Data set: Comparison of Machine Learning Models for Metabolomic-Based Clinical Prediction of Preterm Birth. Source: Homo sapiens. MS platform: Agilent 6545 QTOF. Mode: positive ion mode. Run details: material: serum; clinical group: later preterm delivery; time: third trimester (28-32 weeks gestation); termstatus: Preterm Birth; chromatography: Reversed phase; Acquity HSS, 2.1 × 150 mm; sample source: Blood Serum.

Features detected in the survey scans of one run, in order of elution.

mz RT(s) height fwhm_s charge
105.953 699 8.9e2 87 -
508.855 699 5.8e2 11 -
511.333 699 1.1e3 12 -
425.212 701 5.4e2 5 -
228.232 701 7.4e2 4 -
311.218 703 7.2e2 4 -
358.272 703 6.5e2 4 -
549.338 703 1.1e3 4 1
493.275 704 5.5e2 3 -
584.380 704 6.3e2 13 2
297.239 706 1.4e3 4 -
341.264 707 9.0e2 4 -
315.229 707 1.8e3 4 1
385.291 707 5.9e2 4 -
111.116 707 1.4e3 4 -
489.320 707 8.4e2 13 -
199.169 708 2.5e3 3 1
332.278 708 1.6e3 6 -
361.146 710 5.8e2 4 -
359.150 710 1.6e3 3 -
303.230 711 9.9e2 4 -
146.980 711 3.6e3 92 -
279.231 716 6.7e2 4 -
335.150 716 2.2e3 4 1
496.361 717 2.5e3 3 1
466.533 717 1.1e3 6 1
103.955 719 2.1e3 92 -
311.254 720 1.7e3 10 1
355.281 721 1.1e3 10 -
374.301 721 6.1e2 6 -
540.533 722 3.0e3 6 1
489.353 723 1.9e3 3 1
140.068 723 8.1e2 7 -
511.335 723 6.3e2 4 -
498.376 723 6.2e2 4 -
475.301 723 1.8e3 3 1
509.379 723 1.3e3 3 1
531.364 723 8.4e2 2 -
487.338 723 6.6e2 4 -
533.379 723 6.5e2 5 -
491.368 723 6.1e2 4 -
394.148 723 6.0e2 3 -
463.337 723 5.5e2 4 -
459.268 723 3.3e3 3 -
460.362 723 2.1e3 3 1
158.963 723 1.4e3 5 -
326.162 723 1.2e3 4 -
527.254 723 5.7e2 2 -
226.951 724 2.5e3 3 -
90.976 724 1.4e3 3 -
421.109 724 7.6e2 3 -
475.337 724 6.0e2 6 -
537.338 724 7.2e2 4 -
507.292 724 7.1e2 5 -
485.110 725 1.5e3 3 1
531.378 726 6.4e2 5 -
487.357 728 7.8e2 6 -
124.087 729 1.2e3 92 -
118.122 732 8.9e2 52 -
374.214 733 6.8e2 5 -
329.246 733 3.3e3 3 1
564.388 733 5.8e2 3 -
373.210 734 2.9e3 5 -
453.153 734 6.2e2 5 -
563.354 735 1.1e3 5 1
509.379 735 7.0e2 4 -
441.199 735 7.3e2 6 -
311.150 736 2.1e3 5 -
313.146 736 6.0e2 6 -
379.137 737 6.1e2 5 -
467.275 739 1.1e3 5 1
520.579 739 7.7e2 11 -
85.941 739 6.2e2 16 -
126.967 739 7.4e2 5 -
123.091 740 1.2e3 229 -
140.995 740 8.9e2 15 -
115.964 740 6.8e2 15 -
140.068 742 1.3e3 3 -
305.246 742 3.7e3 4 1
349.210 742 1.8e3 4 1
417.197 742 9.6e2 4 -
365.159 742 7.8e2 5 -
508.579 743 6.6e2 9 -
429.153 744 1.2e3 6 -
381.203 745 1.1e3 5 -
576.329 745 5.8e2 4 -
114.956 745 5.6e2 18 -
460.267 746 1.2e3 19 1
145.954 746 1.1e3 6 -
101.965 746 7.1e2 5 -
654.330 747 5.8e2 4 -
98.961 747 3.0e3 6 -
99.968 747 1.3e3 13 -
139.987 747 9.9e2 6 -
637.303 747 9.8e2 4 1
143.959 747 2.7e3 6 -
100.956 747 9.9e2 13 -
684.367 748 1.0e3 3 -
548.393 749 1.4e3 3 1
525.317 749 3.2e3 3 1
340.165 749 9.6e2 8 -
568.564 749 7.9e2 9 -
561.410 750 9.5e2 5 -
343.221 750 9.0e2 3 -
491.368 750 6.1e2 4 -
425.134 750 5.9e2 2 -
463.337 750 3.0e3 4 1
489.353 750 2.1e3 5 1
226.951 750 2.1e3 6 -
90.976 750 1.4e3 4 -
559.395 750 1.4e3 4 1
485.320 750 1.4e3 3 1
437.192 750 1.3e3 7 -
513.352 750 1.3e3 3 -
281.247 750 1.0e3 4 -
325.210 750 9.5e2 3 -
393.197 750 8.8e2 3 -
507.364 750 8.0e2 3 -
515.368 750 7.8e2 3 -
475.337 750 5.5e2 3 -
557.377 750 1.8e3 3 1
353.264 750 1.0e3 3 -
511.334 750 9.9e2 4 1
707.374 750 7.9e2 3 1
405.153 751 1.5e3 7 1
303.153 751 1.1e3 5 -
461.322 751 7.1e2 3 -
341.159 751 7.2e2 7 -
509.319 751 6.1e2 4 -
531.361 751 2.0e3 3 1
140.068 751 1.7e3 5 -
487.338 751 1.5e3 7 1
640.343 751 1.1e3 3 -
553.344 751 7.9e2 2 -
635.483 752 5.4e2 4 -
523.599 752 4.3e3 9 1
111.020 752 7.8e2 5 -
381.203 753 1.3e3 4 -
383.199 753 5.8e2 4 -
477.353 755 7.7e2 4 -
548.610 756 6.4e2 12 -
85.941 756 5.6e2 13 -
243.884 757 9.8e2 11 -
376.317 757 7.4e2 6 -
99.968 757 1.2e3 20 -
114.956 757 5.6e2 25 -
145.954 758 1.1e3 14 -
140.995 758 9.1e2 17 -
284.909 758 7.3e2 23 -
535.395 759 8.7e2 4 1
139.987 760 8.6e2 17 -
536.611 762 6.2e2 13 1
502.351 765 6.7e2 3 -
363.181 765 3.2e3 3 1
561.410 765 7.0e2 6 -
574.408 766 8.3e2 3 1
502.387 771 3.1e3 3 1
479.311 771 6.0e2 4 -
521.418 774 7.4e2 6 -
514.444 775 1.2e3 5 1
469.387 775 1.4e3 4 1
584.486 777 8.1e2 2 -
582.206 777 5.5e2 2 -
591.385 778 2.6e3 5 1
535.333 778 1.0e3 4 -
605.376 778 9.2e2 3 1
613.366 778 7.5e2 3 -
542.385 778 6.6e2 4 -
537.411 779 3.3e3 3 1
559.393 779 1.5e3 4 1
541.384 779 1.0e3 5 -
519.306 779 8.3e2 3 -
511.335 779 1.0e3 5 1
489.353 780 1.5e3 5 1
437.192 780 1.5e3 8 -
493.324 780 9.7e2 6 1
586.501 780 7.6e2 6 1
543.398 780 6.8e2 6 -
675.377 780 5.4e2 4 -
607.390 780 3.4e3 3 1
301.210 780 9.9e2 3 -
401.134 780 9.5e2 4 -
90.976 780 3.1e3 6 -
140.068 780 1.7e3 7 -
449.140 780 9.4e2 5 -
279.228 780 6.1e2 5 -
158.963 781 2.5e3 7 -
515.368 781 2.3e3 5 1
537.350 781 8.9e2 5 -
659.374 781 5.9e2 6 -
243.941 781 1.4e3 47 -
107.966 782 1.2e3 19 -
517.383 782 9.0e2 5 -
539.366 782 7.4e2 6 1
535.395 782 5.7e2 6 -
379.915 783 5.7e2 14 -
395.219 784 3.7e3 9 1
501.292 784 6.0e2 2 -
294.937 784 5.9e2 42 -
406.328 785 3.3e3 8 1
